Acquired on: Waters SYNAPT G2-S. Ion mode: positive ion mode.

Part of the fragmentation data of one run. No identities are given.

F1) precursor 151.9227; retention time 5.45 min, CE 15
• 72.9347 / 124
• 72.9377 / 480
• 89.0008 / 260
• 113.9652 / 1000

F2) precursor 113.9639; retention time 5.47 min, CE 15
• 66.0904 / 513
• 69.9113 / 557
• 70.9083 / 1000
• 74.9906 / 586
• 85.8858 / 410
• 108.1420 / 359

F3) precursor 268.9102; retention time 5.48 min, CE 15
• 128.9861 / 322
• 132.9053 / 1000
• 135.8724 / 508
• 139.9584 / 353
• 141.9564 / 322
• 146.0588 / 339
• 148.9204 / 254
• 156.8571 / 339
• 156.8886 / 335
• 160.8826 / 610
• 161.0849 / 288
• 164.9220 / 356
• 166.9294 / 559
• 167.9211 / 356
• 169.8704 / 356
• 172.0783 / 491
• 179.9164 / 695
• 185.8831 / 627
• 192.8719 / 576
• 193.8942 / 576
• 205.8715 / 424
• 208.8658 / 475
• 210.8839 / 848
• 213.8701 / 542
• 213.8925 / 390
• 214.1403 / 593
• 237.0542 / 288

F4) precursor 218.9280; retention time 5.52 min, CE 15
• 91.0479 / 155
• 96.9615 / 235
• 113.9546 / 135
• 115.0552 / 554
• 117.0680 / 119
• 118.0634 / 112
• 119.1326 / 216
• 129.0637 / 263
• 132.9043 / 108
• 133.9108 / 1000
• 138.0284 / 142
• 141.0231 / 176
• 143.0762 / 142
• 174.9372 / 243
• 194.8676 / 216

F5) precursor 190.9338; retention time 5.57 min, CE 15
• 72.9400 / 237
• 101.9966 / 138
• 107.0483 / 80
• 107.0525 / 219
• 108.9230 / 138
• 122.9666 / 569
• 131.0876 / 354
• 135.0434 / 1000
• 142.9580 / 323
• 150.9130 / 200

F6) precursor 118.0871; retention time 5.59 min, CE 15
• 111.3622 / 1000

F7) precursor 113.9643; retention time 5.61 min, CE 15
• 55.8979 / 596
• 62.9624 / 424
• 70.0133 / 704
• 76.9158 / 596
• 85.8814 / 406
• 97.9496 / 560
• 103.0033 / 1000
• 107.1383 / 406

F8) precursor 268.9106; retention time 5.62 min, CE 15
• 84.9600 / 400
• 120.0595 / 320
• 120.9520 / 740
• 137.9870 / 300
• 139.8648 / 640
• 147.0610 / 360
• 149.9025 / 319
• 149.9106 / 396
• 150.9110 / 400
• 157.8893 / 620
• 167.9223 / 560
• 172.1007 / 580
• 172.8647 / 700
• 183.0834 / 460
• 185.8822 / 320
• 186.9995 / 380
• 194.9335 / 520
• 201.8658 / 440
• 202.8515 / 336
• 203.8822 / 560
• 209.0519 / 380
• 209.9444 / 780
• 210.8800 / 1000
• 220.8914 / 620
• 222.1476 / 660
• 223.7950 / 640
• 257.2810 / 440
• 260.0291 / 340

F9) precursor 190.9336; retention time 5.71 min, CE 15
• 68.0727 / 443
• 97.0812 / 221
• 107.0488 / 369
• 130.9693 / 708
• 132.9039 / 1000
• 132.9256 / 236
• 135.0434 / 534
• 135.0480 / 518
• 150.9109 / 221
• 152.9055 / 310
• 169.9001 / 812

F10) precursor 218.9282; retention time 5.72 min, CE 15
• 76.9572 / 410
• 96.8937 / 262
• 105.0698 / 423
• 115.0526 / 524
• 128.9097 / 426
• 130.9651 / 426
• 132.9050 / 262
• 133.9114 / 1000
• 138.9641 / 721
• 142.0634 / 312
• 149.0745 / 721
• 150.0069 / 361
• 156.0956 / 373
• 163.8266 / 426
• 177.9346 / 738
• 179.9734 / 262
• 180.0805 / 475
• 181.0184 / 246
• 191.1179 / 475
• 215.0730 / 394

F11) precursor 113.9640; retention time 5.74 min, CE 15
• 59.9752 / 309
• 68.0536 / 382
• 74.0894 / 345
• 75.8923 / 299
• 82.9706 / 345
• 85.8837 / 364
• 90.9931 / 327
• 91.0939 / 509
• 91.9403 / 545
• 92.8946 / 355
• 94.0842 / 691
• 96.9206 / 1000
• 96.9487 / 447
• 96.9528 / 390
• 100.9881 / 473
• 102.0672 / 691

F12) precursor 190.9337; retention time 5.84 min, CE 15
• 107.0495 / 583
• 131.9611 / 299
• 132.9045 / 1000
• 135.0435 / 501
• 135.0481 / 232
• 136.0513 / 374
• 168.9223 / 644
• 172.0796 / 269

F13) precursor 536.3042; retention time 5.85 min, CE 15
• 114.8955 / 253
• 123.0344 / 742
• 166.0994 / 1000
• 226.0927 / 339
• 239.1044 / 419
• 246.9920 / 871
• 268.0699 / 484
• 274.7977 / 226
• 287.9089 / 323
• 295.0979 / 306
• 307.1545 / 242
• 312.8076 / 306
• 324.1453 / 306
• 324.1611 / 871
• 376.7597 / 355
• 384.7314 / 242
• 401.7264 / 484
• 402.7167 / 306
• 408.7508 / 242
• 415.6968 / 323
• 423.2309 / 242
• 423.7754 / 403
• 453.7148 / 339
• 486.2544 / 258
• 519.2845 / 468
• 530.7603 / 436
• 536.3051 / 903

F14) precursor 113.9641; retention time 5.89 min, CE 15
• 68.8060 / 389
• 80.6706 / 1000
• 86.9015 / 296
• 86.9180 / 667
• 102.3773 / 333

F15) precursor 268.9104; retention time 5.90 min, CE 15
• 56.9432 / 361
• 95.9753 / 476
• 96.9400 / 377
• 114.9777 / 339
• 134.8933 / 377
• 139.9930 / 558
• 141.0723 / 689
• 148.9234 / 1000
• 149.9081 / 591
• 155.8611 / 361
• 157.8884 / 394
• 158.8928 / 525
• 165.0712 / 706
• 173.8703 / 410
• 180.8922 / 525
• 182.8802 / 591
• 184.8512 / 558
• 191.0021 / 542
• 197.8686 / 509
• 202.7862 / 361
• 208.1203 / 328
• 209.8745 / 377
• 214.8266 / 312
• 217.8421 / 492
• 225.0708 / 476
• 230.8872 / 788
• 233.9705 / 312
• 236.9005 / 459

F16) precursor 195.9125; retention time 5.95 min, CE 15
• 72.9382 / 289
• 74.9374 / 460
• 92.9995 / 400
• 96.9588 / 440
• 112.9539 / 300
• 113.9658 / 633
• 113.9694 / 160
• 115.9640 / 760
• 136.0448 / 1000
• 138.9638 / 520
• 142.9554 / 300
• 155.1145 / 480
• 156.8927 / 360
• 156.9745 / 880
• 157.8887 / 320
• 164.8800 / 360
• 187.9739 / 360

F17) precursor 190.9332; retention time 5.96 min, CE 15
• 77.0402 / 1000
• 110.9775 / 366
• 111.9708 / 652
• 112.9543 / 370
• 124.9691 / 500
• 132.9042 / 913
• 135.0444 / 348
• 135.9208 / 630
• 150.9187 / 978
• 168.9235 / 281
• 168.9301 / 545

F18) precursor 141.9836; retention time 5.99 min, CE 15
• 70.5740 / 1000
• 98.9606 / 373
• 100.9559 / 725

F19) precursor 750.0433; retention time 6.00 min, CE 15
• 91.0549 / 506
• 103.0549 / 365
• 129.1011 / 518
• 162.0901 / 647
• 166.0682 / 776
• 269.1225 / 388
• 299.7024 / 494
• 305.1601 / 482
• 347.7845 / 506
• 348.0620 / 518
• 381.0649 / 494
• 430.3028 / 424
• 433.2152 / 424
• 442.3763 / 459
• 457.0857 / 435
• 476.1481 / 424
• 483.2627 / 471
• 504.9970 / 376
• 508.6859 / 518
• 521.0948 / 412
• 521.2734 / 541
• 531.6657 / 471
• 639.3013 / 1000
• 645.3726 / 388
• 664.8492 / 529
• 685.9698 / 435
• 722.2718 / 435
• 737.3441 / 482

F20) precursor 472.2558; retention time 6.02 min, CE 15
• 66.9443 / 23
• 97.8847 / 26
• 141.9655 / 21
• 197.9231 / 23
• 213.2175 / 37
• 224.2308 / 24
• 235.8945 / 30
• 261.1516 / 21
• 290.1032 / 29
• 298.6899 / 24
• 337.7291 / 23
• 338.9030 / 26
• 350.0599 / 29
• 350.4310 / 26
• 352.1981 / 20
• 358.1567 / 24
• 363.3527 / 24
• 376.8973 / 25
• 380.1055 / 31
• 383.4129 / 21
• 387.2360 / 33
• 397.9113 / 31
• 408.2313 / 26
• 417.0652 / 39
• 431.8885 / 22
• 434.5133 / 24
• 464.7814 / 27
• 472.2540 / 1000

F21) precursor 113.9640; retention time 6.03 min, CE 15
• 80.5110 / 500
• 80.5875 / 1000

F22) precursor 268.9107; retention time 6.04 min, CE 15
• 86.0976 / 165
• 91.0542 / 561
• 92.8629 / 1000
• 111.9777 / 385
• 128.9634 / 165
• 130.9274 / 195
• 132.9048 / 681
• 133.9124 / 396
• 139.8658 / 341
• 148.9247 / 198
• 149.9105 / 198
• 155.8605 / 824
• 155.8935 / 174
• 157.8907 / 505
• 158.8850 / 427
• 160.8858 / 275
• 163.8517 / 251
• 179.9400 / 308
• 188.9649 / 209
• 190.0210 / 297
• 196.1309 / 187
• 224.9175 / 253
• 236.9332 / 330
• 252.1884 / 264

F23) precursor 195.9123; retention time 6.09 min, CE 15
• 71.9299 / 613
• 72.9396 / 532
• 83.0871 / 1000
• 96.9645 / 613
• 113.9606 / 468
• 115.9663 / 273
• 117.9360 / 807
• 134.9097 / 419
• 136.0494 / 468
• 141.0697 / 387
• 147.0128 / 952
• 147.8904 / 258
• 154.0712 / 242
• 154.0915 / 339
• 156.9611 / 258
• 157.9003 / 581
• 166.0695 / 258
• 194.1069 / 339

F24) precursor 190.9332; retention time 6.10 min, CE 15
• 92.9792 / 219
• 105.0533 / 156
• 105.0720 / 248
• 107.0481 / 250
• 117.0588 / 521
• 120.0810 / 323
• 123.0439 / 229
• 128.0513 / 188
• 130.0298 / 198
• 130.0698 / 333
• 134.8920 / 146
• 152.0563 / 289
• 159.0158 / 958
• 163.0600 / 156
• 177.0228 / 1000
• 177.1435 / 365

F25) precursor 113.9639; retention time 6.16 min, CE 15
• 52.9412 / 378
• 57.0422 / 533
• 60.9717 / 368
• 65.9821 / 622
• 71.9704 / 711
• 86.1004 / 1000
• 97.1207 / 556
• 102.0470 / 330
• 104.8856 / 778

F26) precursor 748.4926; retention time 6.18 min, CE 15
• 110.0716 / 710
• 110.1232 / 458
• 164.0081 / 383
• 168.1028 / 336
• 184.0744 / 860
• 207.1068 / 374
• 214.0675 / 336
• 251.7868 / 430
• 277.1446 / 813
• 299.1650 / 336
• 332.6546 / 402
• 364.0859 / 374
• 413.2299 / 523
• 466.2156 / 365
• 467.1099 / 402
• 477.5062 / 505
• 557.4833 / 355
• 558.9675 / 421
• 589.8207 / 580
• 616.3969 / 729
• 635.9423 / 346
• 648.8187 / 776
• 680.8425 / 589
• 715.3193 / 654
• 728.7619 / 374
• 745.3090 / 570
• 745.9587 / 723
• 746.8698 / 1000

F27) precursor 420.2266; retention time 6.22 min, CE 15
• 83.0847 / 15
• 128.0613 / 17
• 134.0982 / 14
• 153.1185 / 15
• 166.0869 / 15
• 188.1041 / 15
• 212.9705 / 19
• 219.0936 / 23
• 220.1000 / 44
• 221.1061 / 73
• 222.1207 / 40
• 235.0835 / 20
• 235.1224 / 118
• 236.1259 / 80
• 237.1310 / 17
• 277.1302 / 15
• 279.2797 / 16
• 280.1214 / 26
• 285.6837 / 23
• 295.1442 / 1000
• 296.1470 / 318
• 297.1520 / 28
• 318.9540 / 20
• 360.0487 / 16
• 365.8458 / 17
• 367.1895 / 43
• 373.8842 / 19
• 414.1446 / 18

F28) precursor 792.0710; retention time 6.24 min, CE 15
• 184.0717 / 65
• 310.3028 / 41
• 322.1562 / 46
• 354.2823 / 54
• 360.1952 / 58
• 404.1378 / 44
• 523.3370 / 40
• 569.2609 / 74
• 623.0609 / 60
• 648.1404 / 42
• 648.7264 / 55
• 649.5239 / 75
• 650.5176 / 189
• 650.5313 / 73
• 651.5330 / 1000
• 652.5389 / 437
• 653.5201 / 53
• 653.5380 / 90
• 691.1995 / 89
• 694.3002 / 84
• 695.6657 / 45
• 725.3271 / 63
• 740.0913 / 85
• 745.3937 / 73
• 751.3343 / 43
• 752.0778 / 58
• 776.2321 / 145
• 790.4077 / 131

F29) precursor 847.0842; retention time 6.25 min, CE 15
• 86.0967 / 671
• 120.0811 / 773
• 136.0755 / 762
• 159.0915 / 534
• 725.9410 / 380
• 765.6642 / 543
• 773.2327 / 591
• 796.3929 / 500
• 800.4778 / 763
• 812.4192 / 511
• 814.2101 / 400
• 816.8503 / 494
• 820.2017 / 784
• 821.4040 / 414
• 821.6672 / 391
• 823.9678 / 734
• 824.2533 / 428
• 824.6108 / 651
• 833.5188 / 369
• 834.0792 / 560
• 836.1577 / 571
• 839.7883 / 369
• 840.3812 / 514
• 840.5276 / 1000
• 840.7409 / 643
• 842.3350 / 794
• 844.4736 / 646
• 844.9344 / 389

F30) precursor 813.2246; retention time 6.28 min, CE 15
• 50.9804 / 439
• 53.0561 / 365
• 70.9994 / 373
• 92.8992 / 611
• 103.8522 / 367
• 120.0805 / 713
• 136.0742 / 516
• 184.0749 / 1000
• 708.3475 / 488
• 733.5262 / 405
• 744.9476 / 533
• 746.4414 / 377
• 748.6688 / 891
• 749.3807 / 321
• 762.6142 / 732
• 778.1726 / 321
• 779.5956 / 350
• 780.2713 / 708
• 794.0187 / 313
• 797.8347 / 454
• 798.8559 / 464
• 803.6799 / 382
• 806.6258 / 449
• 807.0603 / 841
• 808.5516 / 345
• 809.5284 / 750
• 809.9001 / 348
• 811.2260 / 572

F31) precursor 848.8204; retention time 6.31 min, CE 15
• 84.0808 / 758
• 120.0812 / 951
• 136.0765 / 1000
• 167.1205 / 509
• 539.7468 / 440
• 682.4930 / 543
• 727.8438 / 436
• 739.9648 / 605
• 743.0464 / 505
• 753.3732 / 456
• 793.6611 / 459
• 794.5796 / 945
• 800.0844 / 532
• 803.4261 / 792
• 804.0519 / 593
• 808.0759 / 540
• 810.0497 / 850
• 812.0602 / 918
• 814.3356 / 747
• 816.0574 / 475
• 817.0499 / 724
• 817.4030 / 562
• 818.1376 / 869
• 823.9257 / 655
• 835.0708 / 884
• 838.9959 / 770
• 840.3350 / 551
• 840.3596 / 589

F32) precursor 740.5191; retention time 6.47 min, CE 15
• 67.0553 / 23
• 81.0699 / 38
• 91.0572 / 39
• 95.0847 / 36
• 109.1002 / 21
• 117.0693 / 16
• 120.9667 / 17
• 131.0852 / 22
• 133.1008 / 15
• 135.1163 / 17
• 147.1182 / 15
• 187.1497 / 16
• 203.1800 / 29
• 306.2755 / 18
• 313.2737 / 305
• 314.2749 / 113
• 330.2820 / 35
• 361.2707 / 15
• 510.8100 / 14
• 574.0978 / 18
• 598.4899 / 65
• 599.5004 / 1000
• 600.5063 / 470
• 601.5157 / 950
• 602.5208 / 316
• 687.2028 / 23
• 740.5118 / 56
• 740.5289 / 28

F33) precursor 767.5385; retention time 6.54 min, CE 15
• 79.0554 / 22
• 91.0555 / 36
• 109.1015 / 29
• 119.0865 / 31
• 121.1015 / 26
• 131.0861 / 31
• 133.1026 / 23
• 184.0740 / 29
• 203.1780 / 44
• 265.2588 / 18
• 283.2876 / 15
• 308.2971 / 26
• 330.2841 / 16
• 339.2888 / 172
• 340.2861 / 15
• 340.2958 / 30
• 341.3049 / 297
• 342.3036 / 54
• 342.3148 / 36
• 554.2388 / 54
• 568.5554 / 19
• 624.5031 / 19
• 625.5164 / 825
• 626.5219 / 556
• 627.5311 / 1000
• 628.5344 / 458
• 629.5430 / 66
• 645.4839 / 23

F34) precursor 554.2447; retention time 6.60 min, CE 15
• 205.9828 / 22
• 355.1912 / 18
• 410.1718 / 19
• 444.1474 / 18
• 446.1620 / 21
• 462.2019 / 17
• 482.2011 / 18
• 488.2095 / 51
• 488.2182 / 52
• 489.2096 / 19
• 500.2126 / 264
• 501.2141 / 56
• 501.2245 / 35
• 502.2076 / 19
• 502.2193 / 27
• 510.7247 / 21
• 513.3185 / 51
• 514.1705 / 17
• 514.3236 / 22
• 518.2230 / 585
• 519.2230 / 259
• 519.2373 / 51
• 520.2299 / 46
• 536.2335 / 315
• 537.2278 / 31
• 537.2404 / 170
• 538.2276 / 28
• 554.2449 / 1000

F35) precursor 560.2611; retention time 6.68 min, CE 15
• 265.7277 / 19
• 518.2219 / 49
• 519.2258 / 23
• 520.2192 / 6
• 536.2328 / 12
• 542.2515 / 11
• 560.2612 / 1000

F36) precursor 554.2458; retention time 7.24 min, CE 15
• 140.0030 / 15
• 205.9785 / 20
• 248.0246 / 30
• 345.4242 / 16
• 393.2085 / 18
• 412.2473 / 17
• 429.2370 / 24
• 446.1667 / 14
• 461.2077 / 28
• 462.2009 / 15
• 482.2020 / 40
• 500.2126 / 490
• 501.2160 / 142
• 502.2068 / 22
• 502.2219 / 25
• 511.3121 / 14
• 512.3033 / 253
• 513.3153 / 325
• 514.3167 / 62
• 518.2251 / 213
• 519.2245 / 65
• 520.2335 / 14
• 536.2338 / 488
• 536.2585 / 17
• 536.3379 / 15
• 537.2374 / 196
• 538.2358 / 54
• 554.2436 / 1000

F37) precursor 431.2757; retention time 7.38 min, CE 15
• 91.0542 / 277
• 93.0710 / 240
• 102.9589 / 230
• 130.0673 / 418
• 135.0830 / 277
• 143.0863 / 277
• 148.0025 / 261
• 155.0869 / 240
• 157.0684 / 292
• 162.1405 / 204
• 184.1209 / 198
• 197.1336 / 188
• 201.1627 / 214
• 204.1820 / 219
• 207.1181 / 292
• 211.0270 / 261
• 213.0016 / 214
• 215.1793 / 183
• 219.1760 / 277
• 277.1025 / 245
• 304.9243 / 219
• 319.2390 / 198
• 388.2616 / 256
• 390.1493 / 193
• 394.1361 / 188
• 413.3167 / 188
• 415.2556 / 349
• 431.2746 / 1000

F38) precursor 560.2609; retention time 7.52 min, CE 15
• 184.0739 / 7
• 479.3230 / 5
• 500.2095 / 8
• 519.2296 / 6
• 542.2386 / 8
• 542.2516 / 31
• 542.2665 / 7
• 543.2532 / 14
• 560.2610 / 1000

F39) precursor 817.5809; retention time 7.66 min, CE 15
• 120.9666 / 116
• 124.9970 / 94
• 129.0519 / 67
• 136.0840 / 62
• 184.0746 / 1000
• 185.0761 / 99
• 235.1395 / 75
• 271.1960 / 78
• 272.0569 / 64
• 298.7857 / 77
• 308.1705 / 99
• 336.1810 / 77
• 451.1787 / 88
• 503.2886 / 65
• 505.3450 / 65
• 506.2249 / 65
• 509.2310 / 95
• 567.4685 / 77
• 585.1116 / 95
• 612.1049 / 97
• 640.6696 / 90
• 659.2067 / 103
• 677.2644 / 93
• 677.5468 / 173
• 681.3689 / 69
• 761.4520 / 96
• 781.8900 / 217
• 811.0219 / 69

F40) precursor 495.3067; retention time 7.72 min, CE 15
• 99.0551 / 153
• 107.0871 / 188
• 121.0987 / 193
• 126.0229 / 1000
• 133.1049 / 145
• 145.1043 / 386
• 158.1132 / 193
• 159.1210 / 207
• 191.1470 / 220
• 199.1470 / 151
• 199.1508 / 266
• 208.0643 / 153
• 209.1300 / 261
• 211.1508 / 150
• 223.1516 / 202
• 236.1567 / 183
• 299.1834 / 172
• 319.2382 / 335
• 319.2443 / 328
• 337.2539 / 618
• 338.2547 / 177
• 347.0531 / 158
• 355.2595 / 271
• 370.2494 / 145
• 462.2643 / 541
• 480.2757 / 395
• 481.2785 / 142
• 495.3023 / 581

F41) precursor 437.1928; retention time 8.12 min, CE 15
• 303.1203 / 9
• 437.1927 / 1000

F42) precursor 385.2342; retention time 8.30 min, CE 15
• 79.0515 / 132
• 81.0690 / 132
• 91.0546 / 275
• 95.0812 / 132
• 95.0854 / 261
• 112.9494 / 226
• 125.0028 / 143
• 131.0866 / 158
• 142.0736 / 180
• 144.0918 / 105
• 145.0978 / 218
• 156.9794 / 113
• 167.0827 / 120
• 170.9966 / 113
• 177.0520 / 117
• 184.8883 / 124
• 187.1015 / 120
• 257.8048 / 154
• 264.2655 / 265
• 269.1926 / 143
• 273.1464 / 109
• 294.9692 / 154
• 298.9631 / 132
• 318.3103 / 154
• 325.2158 / 105
• 345.2290 / 109
• 374.1642 / 301
• 385.2297 / 1000

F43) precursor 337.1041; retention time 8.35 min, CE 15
• 77.0377 / 403
• 93.0681 / 675
• 107.0889 / 455
• 117.0728 / 364
• 129.0742 / 753
• 130.9626 / 364
• 131.0869 / 1000
• 136.9897 / 688
• 137.0433 / 390
• 141.0698 / 428
• 143.9497 / 468
• 145.1047 / 584
• 156.8938 / 364
• 177.9137 / 364
• 179.1221 / 428
• 185.0266 / 403
• 186.1282 / 480
• 196.0118 / 428
• 218.9791 / 468
• 228.9808 / 428
• 269.1448 / 493
• 279.0931 / 377
• 282.2292 / 624
• 308.2456 / 377
• 321.2557 / 545
• 322.0861 / 390
• 323.1577 / 377
• 334.9657 / 480

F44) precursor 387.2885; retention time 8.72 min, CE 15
• 91.0559 / 808
• 103.0525 / 1000
• 128.0657 / 731
• 130.1435 / 591
• 133.1023 / 766
• 139.0034 / 641
• 150.0792 / 592
• 159.1143 / 488
• 163.0055 / 766
• 171.9935 / 592
• 172.9129 / 783
• 175.0077 / 679
• 177.0228 / 575
• 185.9999 / 851
• 186.0997 / 679
• 211.0063 / 643
• 233.1924 / 731
• 243.0816 / 626
• 265.1560 / 505
• 265.2693 / 592
• 289.1405 / 766
• 293.0106 / 488
• 314.1729 / 714
• 315.1611 / 488
• 331.2383 / 801
• 349.0076 / 592
• 351.1667 / 557
• 387.2934 / 575

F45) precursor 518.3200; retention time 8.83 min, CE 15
• 67.0549 / 21
• 69.0712 / 13
• 81.0705 / 21
• 83.0849 / 13
• 86.0969 / 51
• 95.0864 / 15
• 104.1060 / 33
• 104.1103 / 23
• 109.1026 / 25
• 123.1128 / 12
• 124.9993 / 14
• 146.9822 / 307
• 184.0739 / 185
• 239.2385 / 12
• 257.2430 / 15
• 257.2515 / 24
• 313.2733 / 774
• 314.2773 / 159
• 315.2782 / 22
• 335.2527 / 15
• 335.2647 / 15
• 459.2469 / 1000
• 460.2510 / 281
• 461.2534 / 25
• 461.2629 / 17
• 486.2646 / 15
• 502.3243 / 15
• 518.3198 / 524

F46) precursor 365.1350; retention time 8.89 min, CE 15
• 59.0351 / 30
• 69.0706 / 31
• 97.1002 / 40
• 105.0350 / 70
• 123.1177 / 36
• 143.0008 / 27
• 154.9987 / 27
• 165.0955 / 65
• 175.1108 / 35
• 191.0830 / 26
• 207.1886 / 26
• 214.0426 / 35
• 227.0236 / 41
• 232.2040 / 30
• 233.1400 / 31
• 235.1655 / 35
• 236.8708 / 35
• 243.0951 / 27
• 262.1898 / 35
• 263.1319 / 26
• 264.2248 / 27
• 279.1378 / 28
• 319.1995 / 29
• 333.1700 / 69
• 347.2536 / 61
• 349.2649 / 39
• 359.7096 / 26
• 365.1367 / 1000

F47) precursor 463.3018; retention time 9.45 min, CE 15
• 81.0688 / 42
• 115.0542 / 29
• 126.0227 / 47
• 143.0840 / 32
• 159.1109 / 28
• 170.9969 / 24
• 175.1475 / 39
• 177.1250 / 35
• 184.0745 / 34
• 187.1447 / 28
• 188.9836 / 30
• 197.0047 / 37
• 211.1463 / 31
• 213.1638 / 28
• 217.1361 / 23
• 227.1982 / 23
• 256.1306 / 24
• 256.1743 / 30
• 321.2621 / 29
• 331.9061 / 27
• 339.2706 / 39
• 355.1785 / 27
• 392.2582 / 38
• 417.3381 / 45
• 429.7476 / 29
• 437.2162 / 26
• 446.3230 / 36
• 463.3013 / 1000

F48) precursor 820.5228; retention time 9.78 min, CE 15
• 86.0973 / 89
• 125.0020 / 48
• 162.9576 / 17
• 184.0740 / 792
• 185.0757 / 48
• 355.2834 / 15
• 411.3071 / 12
• 482.7858 / 11
• 524.1592 / 14
• 594.6815 / 15
• 600.4945 / 20
• 637.4570 / 58
• 638.4555 / 30
• 638.4694 / 17
• 639.4518 / 12
• 732.4562 / 11
• 748.9763 / 13
• 761.3889 / 18
• 761.4482 / 867
• 762.4539 / 364
• 763.4485 / 158
• 763.4678 / 29
• 764.4429 / 15
• 764.4670 / 20
• 791.2012 / 13
• 804.5560 / 19
• 809.5844 / 14
• 820.5234 / 1000

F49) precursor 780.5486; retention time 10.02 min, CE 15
• 81.0701 / 11
• 86.0963 / 68
• 107.0854 / 7
• 124.9999 / 51
• 146.9815 / 115
• 184.0734 / 599
• 185.0770 / 8
• 465.2365 / 24
• 524.3097 / 8
• 575.5016 / 159
• 576.5038 / 69
• 577.5084 / 14
• 577.5247 / 7
• 597.4830 / 509
• 598.4858 / 208
• 599.4927 / 64
• 600.4995 / 7
• 721.4755 / 369
• 722.4791 / 167
• 723.4871 / 44
• 724.4969 / 9
• 758.5635 / 11
• 780.5481 / 1000

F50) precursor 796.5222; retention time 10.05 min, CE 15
• 86.0937 / 15
• 86.0982 / 21
• 124.9996 / 33
• 162.9526 / 13
• 162.9580 / 11
• 184.0736 / 180
• 185.0762 / 11
• 357.2334 / 9
• 407.3791 / 7
• 444.2434 / 7
• 575.5016 / 17
• 575.5121 / 8
• 576.5013 / 18
• 576.5165 / 9
• 597.4898 / 12
• 611.3666 / 13
• 613.4547 / 9
• 613.4652 / 12
• 615.4524 / 13
• 656.4751 / 8
• 680.3526 / 8
• 737.4465 / 489
• 738.4517 / 304
• 739.4482 / 103
• 739.4724 / 16
• 740.4486 / 17
• 753.4321 / 11
• 796.5211 / 1000

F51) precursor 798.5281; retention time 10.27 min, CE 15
• 86.0975 / 62
• 95.0853 / 28
• 162.9579 / 73
• 184.0729 / 420
• 541.8149 / 38
• 575.5029 / 37
• 576.5049 / 103
• 577.5081 / 50
• 581.7775 / 32
• 613.4627 / 28
• 614.4505 / 34
• 614.4774 / 27
• 615.4540 / 31
• 618.3416 / 39
• 737.4440 / 138
• 737.4589 / 53
• 738.4534 / 1000
• 739.4258 / 35
• 739.4437 / 139
• 739.4615 / 368
• 740.4357 / 33
• 740.4521 / 83
• 740.4706 / 69
• 741.4678 / 29
• 780.5236 / 31
• 796.5256 / 115
• 796.5991 / 29
• 798.5253 / 968
